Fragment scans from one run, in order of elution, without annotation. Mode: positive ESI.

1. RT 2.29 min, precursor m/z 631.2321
631.228 100
622.220 3
575.516 5
575.189 3
556.384 2
554.694 3
550.710 2
550.208 6
542.199 4
541.203 9
521.186 4
460.681 2
460.172 7
440.157 11
431.147 4
422.135 4
418.106 2
413.130 3
411.137 5
380.141 2
359.121 4
350.120 11
330.107 7
302.091 2
269.098 2
185.079 3
143.069 8

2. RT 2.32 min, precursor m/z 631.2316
631.226 100
601.212 2
576.512 4
575.526 2
573.444 3
555.179 3
553.199 2
550.210 5
541.696 5
541.196 15
539.167 3
521.178 8
492.158 5
460.679 4
460.162 3
440.156 21
431.693 3
431.148 12
412.124 3
411.132 11
402.129 4
350.120 9
330.107 7
321.108 5
301.086 8
167.069 2
127.037 3
85.031 3

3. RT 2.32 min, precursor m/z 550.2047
550.204 100
547.296 5
541.703 4
539.158 10
469.680 7
469.171 15
462.159 4
461.160 5
460.672 12
460.169 18
441.664 6
441.162 5
440.657 5
440.158 15
380.140 4
379.144 7
370.104 4
359.128 13
350.122 17
341.125 9
337.087 4
330.108 26
321.100 9
240.076 9
127.041 5

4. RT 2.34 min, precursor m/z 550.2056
550.204 100
540.173 3
539.173 5
470.188 4
469.677 10
469.174 16
460.164 8
440.654 4
440.154 14
431.141 3
423.120 4
421.097 5
388.146 3
360.123 3
359.125 12
350.121 35
337.100 4
332.894 4
330.108 23
330.073 4
321.099 12
301.079 4
291.092 4
284.982 4
269.101 9
265.065 3
240.076 6
229.065 5

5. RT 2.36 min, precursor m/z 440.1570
360.139 7
350.118 7
331.116 13
330.106 100
321.098 35
300.097 14
299.971 7
291.094 8
269.095 10
250.087 6
249.080 16
240.077 49
238.063 7
229.066 7
211.054 7
127.038 5

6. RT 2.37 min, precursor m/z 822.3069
822.301 100
702.290 5
603.252 6
553.227 5
469.186 5
383.151 14
221.102 8
143.067 10

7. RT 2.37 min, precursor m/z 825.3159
825.305 35
823.814 29
823.309 37
822.807 85
822.301 100
625.223 5
440.161 10
383.156 13
279.142 9
243.085 7
203.090 6
143.069 28

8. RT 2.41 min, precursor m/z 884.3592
782.764 5
644.015 4
622.044 4
603.581 4
603.248 14
550.194 5
546.203 8
545.211 22
442.200 8
441.195 45
385.164 4
384.156 17
383.155 88
325.115 24
280.146 11
279.145 34
222.109 18
221.102 100
204.094 6
203.091 31
185.079 15
163.061 11
155.067 5
144.073 9
143.070 76
127.037 7
97.028 10

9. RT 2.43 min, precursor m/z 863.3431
863.335 100
781.255 3
622.032 5
550.196 7
240.140 2
239.135 6
143.071 5
123.039 3

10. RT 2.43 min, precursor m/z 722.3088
617.811 7
606.320 5
550.205 5
441.201 16
385.161 6
384.164 12
383.157 38
323.111 7
280.147 11
279.139 32
222.106 7
221.101 100
203.092 76
186.083 8
185.081 33
173.081 14
163.059 11
145.045 8
144.073 20
143.069 100
127.074 8
113.060 7
97.028 16

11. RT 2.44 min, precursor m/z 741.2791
741.277 100
711.263 5
651.248 4
644.016 7
631.213 3
629.882 5
541.702 5
521.508 3
520.680 4
440.152 4
405.135 3
143.070 6
85.029 4

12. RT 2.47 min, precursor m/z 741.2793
741.277 100
737.944 5
652.236 3
651.745 3
651.248 4
645.022 5
644.011 7
553.212 3
550.202 3
542.198 3
521.677 4
485.163 3
440.149 3
300.096 3
221.102 3
203.092 7
143.070 10

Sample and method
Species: Homo sapiens
Mass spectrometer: maXis
Preparation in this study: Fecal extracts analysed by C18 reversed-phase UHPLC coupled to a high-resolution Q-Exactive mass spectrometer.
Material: feces
Clinical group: Crohn's disease
Dataset: IBD Severity Part 2 Human Samples
Keywords: Human, IBD, Fecal, Serum
Repository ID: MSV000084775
